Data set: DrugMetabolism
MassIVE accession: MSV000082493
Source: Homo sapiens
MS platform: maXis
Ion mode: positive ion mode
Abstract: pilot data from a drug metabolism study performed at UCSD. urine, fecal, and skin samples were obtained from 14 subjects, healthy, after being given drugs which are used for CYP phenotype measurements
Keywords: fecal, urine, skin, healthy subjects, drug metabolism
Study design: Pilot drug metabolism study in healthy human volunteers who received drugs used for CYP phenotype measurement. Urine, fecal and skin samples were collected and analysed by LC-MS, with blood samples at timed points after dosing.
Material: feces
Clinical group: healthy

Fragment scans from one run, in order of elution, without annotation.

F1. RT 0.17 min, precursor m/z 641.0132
283.029(0.750) 447.005(0.594) 490.918(0.656) 491.948(0.781)
522.763(0.594) 539.318(0.594) 555.166(0.688) 562.538(0.656)
563.396(0.688) 567.793(0.594) 578.619(0.656) 586.337(0.844)
602.007(0.688) 603.024(1.000)

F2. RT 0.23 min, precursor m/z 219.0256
97.024(0.111) 155.027(0.136) 158.995(0.162) 164.024(0.092)
182.035(0.138) 191.038(0.251) 200.043(0.961) 201.051(0.090)
204.054(0.072) 208.043(0.082) 209.050(0.338) 212.053(0.092)
213.025(0.102) 219.027(1.000)

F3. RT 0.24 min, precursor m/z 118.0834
83.045(0.036) 100.073(0.503) 101.056(0.506) 102.060(0.096)
118.084(1.000)

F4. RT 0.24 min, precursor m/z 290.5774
97.023(0.027) 127.030(0.038) 145.048(0.022) 146.026(0.031)
155.025(0.023) 158.999(0.037) 170.993(0.025) 177.004(0.026)
191.039(0.250) 200.043(1.000) 201.049(0.047) 209.049(0.150)
219.019(0.028) 279.043(0.025)

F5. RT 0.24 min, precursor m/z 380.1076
170.031(0.023) 191.037(0.082) 200.044(0.489) 201.040(0.029)
203.052(1.000) 209.049(0.078) 290.076(0.207)

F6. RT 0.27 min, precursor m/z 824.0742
201.081(0.032) 203.003(0.050) 203.052(1.000) 204.056(0.036)
205.066(0.024) 398.959(0.025) 503.183(0.026) 534.666(0.029)
559.437(0.032) 603.138(0.024) 609.430(0.032) 644.013(0.753)
645.009(0.163) 645.980(0.036)

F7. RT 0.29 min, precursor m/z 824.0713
203.048(0.609) 204.052(0.219) 205.068(0.086) 267.047(0.079)
365.132(0.099) 426.134(0.106) 516.999(0.093) 543.846(0.076)
552.986(0.079) 608.011(0.113) 644.012(1.000) 645.009(0.232)
646.012(0.089) 730.029(0.089)

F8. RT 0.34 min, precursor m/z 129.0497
105.065(0.087) 106.987(0.051) 129.050(1.000)

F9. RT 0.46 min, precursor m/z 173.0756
84.954(0.067) 85.961(0.054) 122.013(0.059) 130.991(0.116)
132.004(0.126) 135.948(0.059) 136.929(0.064) 146.961(0.064)
150.006(0.103) 150.998(0.069) 154.000(0.081) 154.966(0.054)
156.957(0.074) 173.077(1.000)

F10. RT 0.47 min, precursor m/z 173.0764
84.955(0.147) 95.083(0.036) 113.022(0.050) 128.943(0.050)
132.001(0.062) 136.928(0.036) 143.995(0.052) 149.960(0.048)
150.012(0.050) 154.962(0.072) 159.969(0.042) 165.005(0.058)
173.077(1.000)

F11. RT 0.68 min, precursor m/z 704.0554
290.956(0.095) 365.137(0.150) 407.062(0.052) 489.949(0.058)
570.978(0.052) 577.921(0.061) 609.497(0.071) 610.035(0.061)
622.043(0.077) 643.918(0.068) 644.009(1.000) 645.009(0.178)
646.029(0.095) 683.906(0.055)

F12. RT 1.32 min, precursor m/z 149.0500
102.057(0.367) 105.031(1.000) 134.039(0.500)

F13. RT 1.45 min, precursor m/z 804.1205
183.100(1.000) 184.101(0.125) 337.132(0.028) 495.540(0.036)
546.129(0.029) 568.476(0.029) 607.160(0.035) 613.888(0.030)
622.040(0.054) 627.821(0.031) 644.010(0.146) 650.048(0.034)
687.855(0.043) 774.790(0.028)

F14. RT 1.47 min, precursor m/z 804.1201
182.945(0.064) 183.098(1.000) 184.106(0.203) 337.100(0.074)
429.099(0.064) 512.402(0.077) 537.260(0.077) 549.855(0.061)
596.910(0.080) 608.334(0.120) 643.973(0.071) 644.015(0.475)
645.029(0.074) 677.799(0.104)

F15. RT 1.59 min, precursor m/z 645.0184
149.058(0.511) 365.138(0.581) 411.129(1.000) 417.686(0.442)
419.737(0.628) 432.879(0.511) 464.673(0.628) 465.214(0.442)
482.449(0.442) 487.264(0.651) 519.338(0.721) 534.750(0.744)
583.452(0.535) 598.193(0.651)

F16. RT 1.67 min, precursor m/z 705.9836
337.106(0.074) 365.130(0.069) 366.140(0.069) 469.038(0.064)
469.475(0.082) 517.951(0.077) 560.037(0.069) 600.720(0.066)
601.939(0.061) 619.061(0.084) 623.043(0.110) 644.006(1.000)
644.757(0.064) 645.009(0.120)

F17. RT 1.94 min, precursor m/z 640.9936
186.844(0.625) 323.112(0.583) 338.076(0.604) 383.935(0.542)
448.846(0.792) 461.999(0.458) 465.851(0.604) 468.874(0.562)
520.906(0.458) 533.003(0.458) 540.020(0.521) 561.968(0.542)
602.029(0.521) 640.999(1.000)

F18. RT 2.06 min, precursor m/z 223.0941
105.029(0.122) 173.018(0.070) 202.950(0.077) 203.017(0.064)
204.051(0.051) 207.061(0.067) 223.096(1.000)

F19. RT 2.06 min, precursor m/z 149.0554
96.993(0.051) 105.019(0.067) 105.034(0.111) 121.101(0.073)
126.038(0.083) 149.058(1.000)

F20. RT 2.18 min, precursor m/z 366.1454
88.045(0.177) 105.029(0.171) 142.943(0.160) 167.001(0.177)
189.044(0.116) 219.059(0.116) 236.850(0.122) 268.898(0.105)
277.102(0.127) 321.121(0.818) 325.367(0.110) 329.093(0.127)
350.997(0.127) 366.144(1.000)

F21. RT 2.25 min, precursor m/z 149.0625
97.003(0.351) 105.029(1.000)

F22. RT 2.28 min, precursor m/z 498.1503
150.076(0.175) 185.079(0.789) 197.083(0.163) 212.873(0.085)
227.085(0.096) 274.075(0.085) 283.028(0.152) 317.089(0.192)
338.108(0.101) 341.082(0.101) 351.095(0.155) 403.090(0.127)
490.137(0.101) 498.147(1.000)

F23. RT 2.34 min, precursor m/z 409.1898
191.044(0.053) 259.097(0.095) 291.021(0.061) 304.197(0.069)
312.203(0.077) 314.152(0.061) 331.050(0.061) 339.174(0.061)
363.115(0.069) 388.896(0.066) 391.193(0.056) 392.192(0.061)
407.188(0.058) 409.186(1.000)

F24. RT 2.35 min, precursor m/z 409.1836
105.033(0.133) 136.043(0.086) 149.058(0.123) 207.100(0.102)
234.923(0.077) 265.050(0.123) 294.991(0.086) 297.081(0.111)
305.157(0.108) 376.140(0.080) 389.094(0.080) 391.191(0.133)
407.189(0.080) 409.188(1.000)

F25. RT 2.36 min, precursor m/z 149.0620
105.030(0.101) 134.990(0.051) 145.053(0.067) 149.058(1.000)

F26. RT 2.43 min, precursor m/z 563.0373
251.129(0.053) 262.930(0.047) 271.030(0.073) 293.015(1.000)
294.018(0.194) 295.003(0.109) 337.106(0.073) 363.416(0.054)
372.814(0.064) 385.950(0.060) 444.041(0.047) 475.576(0.045)
501.569(0.051) 552.311(0.051)

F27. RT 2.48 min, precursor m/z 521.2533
213.108(0.070) 291.121(0.054) 314.941(0.054) 325.024(0.108)
354.034(0.084) 354.969(0.081) 381.144(0.068) 391.475(0.086)
420.980(0.076) 424.026(0.059) 443.544(0.057) 464.073(0.059)
504.117(0.068) 521.260(1.000)

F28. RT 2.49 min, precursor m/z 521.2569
105.031(0.069) 133.086(0.083) 281.137(0.061) 293.017(0.061)
318.047(0.091) 337.103(0.088) 397.821(0.075) 399.145(0.067)
407.948(0.083) 422.025(0.093) 448.993(0.077) 460.026(0.099)
510.705(0.072) 521.255(1.000)

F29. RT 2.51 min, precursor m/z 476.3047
89.056(0.322) 133.082(0.345) 177.093(0.414) 177.111(0.241)
247.009(0.155) 331.140(0.230) 332.042(0.161) 336.894(0.167)
371.130(0.161) 378.210(0.149) 405.483(0.172) 410.366(0.167)
433.946(0.178) 459.276(1.000)

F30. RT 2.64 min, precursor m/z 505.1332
149.055(0.171) 267.082(0.072) 283.025(0.075) 329.051(0.069)
329.384(0.061) 332.120(0.061) 344.958(0.066) 349.213(0.061)
351.091(0.075) 380.838(0.066) 407.481(0.061) 453.925(0.066)
468.931(0.069) 505.130(1.000)

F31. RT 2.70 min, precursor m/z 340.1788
163.076(0.144) 171.103(0.064) 193.094(0.068) 205.128(0.064)
215.063(0.053) 224.080(0.053) 225.015(0.057) 231.077(0.072)
255.009(0.053) 297.104(0.074) 321.144(0.068) 338.108(1.000)
338.161(0.060) 340.176(0.634)

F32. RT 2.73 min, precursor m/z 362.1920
147.039(0.057) 163.073(0.089) 231.076(0.059) 240.079(0.052)
259.112(0.057) 268.108(0.057) 272.054(0.050) 278.023(0.052)
282.077(0.059) 319.087(0.050) 322.112(0.052) 349.002(0.054)
359.686(0.094) 362.192(1.000)

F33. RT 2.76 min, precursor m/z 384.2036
85.069(0.049) 89.054(0.074) 115.004(0.046) 123.072(0.035)
134.089(0.039) 215.019(0.036) 216.117(0.036) 232.122(0.048)
299.122(0.035) 335.237(0.035) 355.101(0.037) 370.030(0.036)
381.694(0.076) 384.204(1.000)

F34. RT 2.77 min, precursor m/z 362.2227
89.054(0.674) 99.040(0.270) 133.083(0.652) 163.074(1.000)
177.110(0.686) 181.056(0.281) 205.053(0.270) 223.017(0.292)
239.148(0.281) 265.199(0.393) 276.077(0.292) 285.019(0.281)
289.018(0.337) 360.147(0.517)

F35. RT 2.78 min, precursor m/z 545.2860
89.059(0.137) 221.138(0.100) 287.149(0.134) 305.140(0.100)
337.102(0.228) 338.111(0.172) 386.653(0.109) 437.091(0.097)
468.250(0.144) 534.298(0.112) 542.274(0.153) 542.784(0.103)
543.285(0.181) 545.286(1.000)

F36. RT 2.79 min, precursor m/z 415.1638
107.045(0.029) 201.042(0.038) 209.045(0.036) 211.104(0.028)
213.037(0.040) 227.056(0.183) 242.112(0.030) 245.069(0.435)
246.070(0.036) 263.080(0.471) 264.076(0.041) 265.074(0.032)
266.989(0.028) 415.165(1.000)

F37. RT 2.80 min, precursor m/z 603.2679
227.062(0.073) 245.069(0.134) 263.082(0.091) 415.166(1.000)
416.166(0.179) 417.170(0.033) 433.175(0.031)

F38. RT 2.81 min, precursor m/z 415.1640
133.082(0.112) 144.078(0.067) 199.126(0.057) 221.136(0.035)
227.057(0.302) 245.071(0.598) 246.077(0.051) 263.081(0.574)
264.075(0.055) 267.071(0.043) 299.074(0.048) 387.101(0.043)
406.236(0.036) 415.165(1.000)

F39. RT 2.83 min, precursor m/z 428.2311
109.102(0.051) 189.086(0.074) 226.099(0.064) 243.128(0.053)
262.039(0.055) 273.918(0.055) 290.020(0.055) 294.983(0.064)
309.180(0.062) 385.053(0.066) 393.175(0.064) 425.229(0.080)
425.718(0.119) 428.232(1.000)

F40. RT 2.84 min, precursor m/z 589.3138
133.085(0.086) 177.108(0.048) 255.058(0.039) 332.200(0.043)
337.103(0.041) 341.224(0.043) 409.044(0.042) 441.482(0.044)
522.099(0.043) 578.822(0.053) 579.343(0.041) 586.302(0.294)
587.307(0.050) 589.314(1.000)

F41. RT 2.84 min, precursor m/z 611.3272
160.100(0.048) 167.109(0.052) 222.145(0.037) 238.117(0.041)
305.050(0.037) 337.104(0.113) 382.054(0.051) 430.304(0.037)
505.884(0.044) 552.664(0.046) 608.320(0.201) 608.830(0.068)
609.313(0.048) 611.323(1.000)

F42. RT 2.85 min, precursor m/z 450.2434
136.008(0.034) 159.001(0.028) 249.187(0.033) 279.089(0.028)
307.093(0.027) 327.199(0.030) 396.906(0.031) 410.075(0.041)
426.486(0.028) 435.258(0.036) 441.721(0.028) 447.242(0.059)
448.235(0.031) 450.246(1.000)

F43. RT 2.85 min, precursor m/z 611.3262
89.056(0.080) 111.039(0.046) 167.105(0.042) 181.049(0.046)
260.003(0.048) 299.093(0.044) 316.181(0.066) 327.676(0.045)
440.075(0.042) 531.242(0.045) 608.320(0.243) 608.834(0.065)
609.312(0.098) 611.327(1.000)

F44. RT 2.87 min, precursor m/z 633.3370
196.125(0.046) 264.168(0.039) 337.111(0.044) 414.036(0.041)
436.051(0.057) 501.980(0.042) 550.574(0.046) 622.342(0.067)
630.221(0.057) 630.328(0.116) 630.832(0.149) 631.340(0.056)
631.829(0.044) 633.338(1.000)

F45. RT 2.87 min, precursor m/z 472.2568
144.076(0.080) 185.081(0.066) 199.075(0.074) 224.102(0.058)
283.121(0.062) 290.917(0.058) 298.101(0.072) 407.434(0.060)
443.870(0.066) 450.902(0.078) 459.242(0.103) 469.252(0.133)
470.253(0.064) 472.260(1.000)

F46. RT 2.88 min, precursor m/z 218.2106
105.032(0.079) 144.010(0.046) 160.990(0.039) 163.107(0.033)
166.094(0.045) 179.002(0.080) 188.041(0.057) 190.059(0.043)
195.049(0.168) 199.132(0.046) 200.191(0.034) 204.053(0.060)
212.007(0.037) 218.214(1.000)

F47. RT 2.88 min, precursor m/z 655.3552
133.085(0.089) 289.173(0.057) 321.223(0.060) 329.233(0.066)
331.220(0.062) 337.101(0.518) 338.109(0.499) 339.110(0.078)
391.046(0.068) 558.780(0.072) 642.071(0.059) 652.339(0.146)
652.840(0.064) 655.354(1.000)

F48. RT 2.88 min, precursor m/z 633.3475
133.085(0.117) 197.114(0.124) 267.095(0.113) 271.029(0.113)
272.155(0.113) 283.130(0.110) 286.077(0.100) 305.163(0.120)
337.094(0.165) 430.906(0.107) 487.532(0.110) 622.356(0.168)
630.329(0.217) 633.339(1.000)

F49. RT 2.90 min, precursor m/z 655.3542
133.086(0.149) 177.120(0.090) 178.116(0.139) 238.127(0.111)
263.917(0.090) 283.175(0.093) 337.105(0.689) 338.111(1.000)
339.110(0.129) 602.856(0.095) 652.328(0.105) 652.901(0.100)
653.360(0.093) 655.352(0.663)

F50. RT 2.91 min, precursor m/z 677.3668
89.057(0.085) 125.055(0.085) 133.082(0.165) 265.156(0.109)
337.101(0.385) 338.109(0.137) 365.138(0.714) 366.127(0.128)
521.534(0.083) 551.848(0.092) 674.354(0.280) 674.857(0.145)
675.359(0.173) 677.362(1.000)

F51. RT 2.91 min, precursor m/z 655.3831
89.053(0.093) 133.086(0.117) 153.090(0.093) 187.109(0.102)
337.103(0.617) 338.106(1.000) 339.108(0.141) 380.209(0.093)
411.045(0.096) 419.220(0.129) 502.119(0.093) 524.074(0.093)
572.146(0.156) 591.851(0.096)

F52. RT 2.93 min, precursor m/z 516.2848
133.087(0.138) 155.094(0.156) 166.087(0.153) 204.233(0.117)
233.077(0.120) 256.066(0.092) 307.147(0.104) 323.056(0.135)
347.165(0.095) 401.124(0.107) 411.655(0.107) 486.511(0.095)
513.272(0.190) 516.285(1.000)

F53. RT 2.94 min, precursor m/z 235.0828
120.086(0.039) 149.059(0.049) 182.974(0.041) 184.915(0.039)
199.976(0.039) 202.014(0.051) 218.117(0.081) 233.075(1.000)
235.081(0.730)

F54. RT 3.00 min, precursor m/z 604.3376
149.055(0.069) 188.102(0.074) 232.068(0.109) 277.128(0.091)
297.934(0.074) 411.077(0.084) 436.212(0.084) 495.297(0.071)
514.809(0.104) 565.721(0.081) 601.317(0.213) 601.839(0.096)
602.338(0.086) 604.338(1.000)

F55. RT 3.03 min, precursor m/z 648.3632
144.078(0.052) 163.019(0.049) 232.128(0.052) 239.150(0.041)
331.212(0.057) 337.104(1.000) 338.108(0.393) 368.124(0.052)
416.135(0.043) 631.010(0.043) 645.884(0.071) 646.244(0.054)
646.384(0.043) 648.363(0.588)

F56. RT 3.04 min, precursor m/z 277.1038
105.031(0.123) 162.951(0.058) 163.029(0.071) 165.048(0.094)
168.003(0.058) 178.996(0.068) 189.008(0.060) 189.052(0.068)
204.057(0.107) 220.985(0.058) 230.106(0.060) 261.063(0.055)
275.277(0.076) 277.103(1.000)

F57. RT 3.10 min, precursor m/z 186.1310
95.044(0.084) 105.067(0.078) 106.007(0.133) 119.067(0.078)
127.091(0.105) 128.072(0.078) 145.102(0.196) 162.998(0.102)
163.115(1.000) 163.936(0.093) 180.961(0.096) 181.126(0.196)
181.952(0.135) 183.010(0.084)

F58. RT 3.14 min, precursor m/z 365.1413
95.082(0.041) 131.010(0.045) 179.007(0.032) 191.022(0.052)
213.979(0.048) 243.099(0.035) 244.126(0.059) 265.142(0.035)
295.957(0.051) 305.073(0.042) 318.131(0.047) 325.878(0.045)
363.040(0.038) 365.138(1.000)

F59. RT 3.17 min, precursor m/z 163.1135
103.053(0.178) 105.028(0.722) 128.048(0.256) 129.035(0.367)
137.052(0.256) 139.057(0.478) 140.055(0.456) 140.994(0.378)
141.988(0.355) 149.062(0.256) 151.064(1.000) 151.980(0.333)
158.012(0.256) 160.072(0.222)

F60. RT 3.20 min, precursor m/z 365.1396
142.125(0.044) 179.010(0.059) 207.115(0.049) 209.079(0.033)
225.117(0.044) 243.099(0.109) 246.116(0.041) 264.136(0.042)
271.087(0.034) 307.040(0.033) 348.178(0.036) 363.175(0.038)
363.213(0.066) 365.135(1.000)

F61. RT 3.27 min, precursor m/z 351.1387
141.125(0.266) 178.920(0.278) 245.957(0.329) 281.929(0.278)
288.859(0.253) 292.122(0.329) 294.075(0.355) 301.837(0.278)
317.132(0.253) 323.207(0.317) 335.171(0.278) 349.162(1.000)
349.193(0.317) 351.142(0.430)

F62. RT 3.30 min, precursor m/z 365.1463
149.012(0.538) 163.069(0.538) 210.096(1.000) 211.136(0.846)
220.084(0.897) 227.063(0.641) 247.127(0.666) 274.926(0.923)
289.002(0.641) 303.137(0.615) 305.180(0.821) 321.984(0.744)
363.185(0.974) 363.221(0.846)

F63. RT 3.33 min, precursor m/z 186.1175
127.090(0.122) 128.013(0.075) 128.096(0.072) 135.085(0.072)
143.996(0.084) 144.987(0.081) 145.099(0.495) 146.105(0.075)
153.073(0.075) 157.980(0.087) 163.114(1.000) 167.036(0.087)
181.123(0.159) 186.116(0.090)

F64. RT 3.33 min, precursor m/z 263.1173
133.030(0.257) 139.148(0.229) 158.052(0.349) 165.064(0.257)
172.997(0.312) 179.060(0.321) 183.087(0.238) 187.068(0.275)
200.097(0.404) 222.100(0.321) 235.261(0.275) 241.082(0.266)
261.111(1.000) 261.148(0.284)

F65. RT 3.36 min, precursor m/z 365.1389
191.106(0.043) 221.120(0.043) 243.907(0.042) 248.072(0.036)
253.073(0.034) 272.107(0.037) 303.123(0.041) 323.084(0.036)
323.150(0.036) 327.032(0.037) 329.001(0.036) 347.911(0.038)
363.182(0.170) 365.136(1.000)

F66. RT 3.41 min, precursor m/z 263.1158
91.050(0.023) 159.111(0.037) 159.912(0.040) 252.132(0.034)
261.110(1.000) 261.156(0.021) 263.117(0.216)

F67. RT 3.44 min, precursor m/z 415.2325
111.075(0.609) 117.066(0.718) 171.100(0.870) 175.113(0.826)
189.111(0.609) 204.103(0.870) 227.126(0.783) 296.103(0.696)
338.260(0.674) 380.376(0.848) 387.837(0.783) 395.148(0.631)
413.096(0.652) 413.329(1.000)

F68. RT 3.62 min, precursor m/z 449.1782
133.058(0.066) 233.156(0.057) 262.939(0.089) 273.127(0.057)
299.170(0.066) 333.098(0.083) 336.199(0.077) 388.165(0.068)
389.911(0.066) 420.002(0.085) 429.248(0.113) 433.309(0.060)
447.241(0.100) 449.180(1.000)

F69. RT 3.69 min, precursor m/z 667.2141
274.112(0.056) 337.107(0.497) 338.106(0.115) 353.097(1.000)
354.106(0.175) 383.182(0.063) 419.749(0.058) 463.050(0.069)
471.113(0.058) 574.944(0.073) 621.238(0.058) 622.017(0.063)
647.163(0.083) 665.419(0.075)

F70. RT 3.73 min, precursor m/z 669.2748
337.104(1.000) 338.092(0.064) 338.113(0.077) 353.102(0.651)
354.103(0.138) 489.213(0.077) 516.267(0.066) 524.911(0.062)
531.082(0.062) 561.506(0.062) 609.255(0.156) 610.257(0.075)
667.246(0.062) 669.277(0.717)

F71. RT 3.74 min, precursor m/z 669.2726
169.098(0.107) 183.920(0.101) 220.919(0.092) 337.104(0.550)
338.110(0.104) 353.099(0.468) 354.103(0.122) 504.177(0.092)
512.981(0.113) 549.227(0.122) 609.261(0.306) 638.813(0.104)
666.720(0.092) 669.274(1.000)

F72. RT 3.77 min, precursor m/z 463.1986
153.091(0.807) 193.086(0.807) 239.086(0.903) 298.924(0.774)
306.770(0.936) 311.761(0.872) 347.124(0.742) 375.665(1.000)
376.076(0.936) 415.921(0.903) 418.674(0.774) 422.466(0.839)
460.276(0.839) 461.296(0.807)

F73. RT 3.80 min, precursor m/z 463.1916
154.047(0.078) 211.173(0.066) 252.125(0.090) 262.261(0.107)
341.099(0.093) 347.081(0.072) 365.219(0.084) 381.207(0.090)
388.167(0.102) 435.090(0.078) 460.327(0.128) 461.222(0.069)
461.243(0.081) 463.190(1.000)

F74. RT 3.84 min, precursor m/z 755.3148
181.099(0.072) 378.712(0.094) 453.041(0.077) 570.336(0.082)
575.247(0.099) 586.046(0.079) 622.016(0.092) 635.257(0.114)
636.263(0.077) 684.196(0.094) 687.054(0.087) 695.267(0.181)
753.074(0.099) 755.317(1.000)

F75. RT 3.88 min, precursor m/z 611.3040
210.117(0.116) 284.997(0.096) 310.148(0.122) 347.928(0.089)
365.146(0.113) 373.030(0.129) 383.166(0.103) 423.196(0.298)
425.261(0.093) 497.153(0.096) 541.293(0.116) 546.003(0.099)
581.490(0.103) 611.309(1.000)

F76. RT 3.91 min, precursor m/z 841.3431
251.058(0.097) 259.154(0.100) 317.186(0.082) 338.105(0.079)
476.455(0.129) 502.960(0.100) 515.160(0.117) 564.694(0.091)
570.168(0.082) 639.031(0.085) 662.328(0.097) 781.311(0.097)
839.835(0.103) 841.345(1.000)

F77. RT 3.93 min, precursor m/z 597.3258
97.099(0.064) 175.146(0.072) 262.161(0.070) 300.984(0.072)
337.105(0.104) 338.112(0.061) 351.319(0.083) 397.186(0.075)
413.250(0.075) 432.657(0.072) 538.233(0.064) 569.054(0.096)
595.352(0.174) 597.330(1.000)

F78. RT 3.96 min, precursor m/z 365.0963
99.074(0.207) 135.038(0.189) 195.040(0.216) 217.051(0.261)
223.088(0.225) 225.913(0.207) 233.070(0.252) 237.080(0.198)
238.115(0.207) 243.098(0.387) 281.057(0.207) 313.115(0.198)
321.102(0.189) 365.100(1.000)

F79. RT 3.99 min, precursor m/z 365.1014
117.008(0.118) 125.006(0.130) 152.895(0.076) 162.977(0.080)
180.988(0.076) 213.017(0.126) 243.100(0.137) 261.048(0.107)
281.038(0.084) 311.102(0.084) 349.314(0.088) 358.028(0.114)
363.221(0.149) 365.102(1.000)

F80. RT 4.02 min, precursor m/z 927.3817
201.124(0.071) 437.203(0.099) 467.022(0.080) 489.696(0.080)
666.300(0.110) 726.008(0.093) 779.202(0.088) 805.101(0.085)
863.982(0.077) 864.957(0.088) 867.332(0.118) 867.367(0.212)
868.403(0.093) 927.381(1.000)

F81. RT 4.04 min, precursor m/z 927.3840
133.082(0.085) 311.212(0.085) 494.299(0.088) 662.021(0.109)
760.494(0.082) 775.025(0.088) 807.335(0.132) 824.096(0.103)
856.524(0.111) 867.350(0.214) 868.353(0.103) 888.109(0.097)
924.018(0.097) 927.384(1.000)

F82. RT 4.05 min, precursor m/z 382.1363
169.965(0.289) 185.054(0.207) 209.135(0.157) 211.143(0.207)
245.174(0.198) 251.119(0.207) 307.188(0.198) 313.210(0.215)
329.008(0.165) 341.030(0.256) 346.728(0.248) 349.084(0.174)
380.114(0.165) 382.137(1.000)

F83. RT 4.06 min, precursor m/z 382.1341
99.974(0.397) 180.132(0.362) 195.000(0.345) 205.050(0.500)
213.037(0.465) 215.052(0.397) 242.938(0.414) 259.048(0.379)
259.093(1.000) 305.044(0.483) 313.205(0.414) 355.049(0.362)
363.048(0.362) 380.197(0.465)

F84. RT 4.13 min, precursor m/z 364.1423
195.102(0.358) 241.096(0.403) 261.004(0.537) 261.032(0.358)
267.110(0.492) 277.130(0.328) 292.069(0.507) 297.033(0.537)
299.013(0.418) 300.897(0.388) 303.091(0.463) 306.023(0.418)
323.122(1.000) 341.159(0.642)

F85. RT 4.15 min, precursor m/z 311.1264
123.107(0.066) 125.092(0.069) 133.103(0.092) 142.939(0.122)
149.056(0.105) 155.111(0.079) 168.108(0.082) 197.154(0.064)
219.869(0.079) 292.232(0.069) 295.229(0.140) 309.183(0.102)
309.259(0.082) 311.128(1.000)

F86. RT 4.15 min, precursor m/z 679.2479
337.103(0.441) 337.137(0.070) 338.107(0.091) 339.113(0.048)
365.135(1.000) 366.134(0.181) 367.208(0.045) 515.246(0.047)
550.324(0.045) 555.240(0.060) 619.225(0.124) 635.199(0.080)
638.185(0.047) 677.423(0.062)

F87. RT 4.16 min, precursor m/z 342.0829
105.030(1.000) 149.058(0.782) 150.060(0.112) 163.078(0.070)
182.973(0.063) 239.000(0.132) 265.016(0.219) 281.032(0.055)
282.030(0.050) 283.026(0.726) 284.028(0.132) 285.028(0.078)
340.116(0.065) 342.081(0.194)

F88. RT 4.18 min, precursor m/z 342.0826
105.031(0.645) 106.036(0.054) 149.057(1.000) 150.061(0.075)
163.073(0.061) 200.981(0.052) 239.000(0.129) 265.015(0.240)
267.018(0.084) 281.031(0.062) 283.027(0.743) 284.030(0.146)
340.116(0.097) 342.080(0.142)

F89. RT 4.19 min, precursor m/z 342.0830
105.031(1.000) 106.031(0.052) 149.028(0.060) 149.058(0.990)
163.075(0.299) 201.982(0.051) 212.985(0.091) 239.000(0.075)
265.017(0.175) 283.024(0.571) 284.029(0.150) 340.112(0.192)
340.337(0.064) 342.079(0.137)

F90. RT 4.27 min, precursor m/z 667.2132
144.076(0.025) 181.060(0.026) 221.119(0.029) 337.106(1.000)
338.111(0.223) 339.100(0.036) 339.251(0.050) 351.218(0.036)
353.099(0.117) 365.228(0.026) 373.226(0.058) 545.510(0.029)
653.128(0.029) 665.417(0.060)

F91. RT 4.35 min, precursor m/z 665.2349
181.050(0.048) 231.025(0.050) 337.106(0.724) 338.107(0.115)
339.112(0.054) 351.120(1.000) 352.128(0.189) 353.112(0.065)
365.148(0.059) 398.204(0.069) 431.075(0.054) 506.180(0.048)
624.378(0.067) 662.398(0.058)
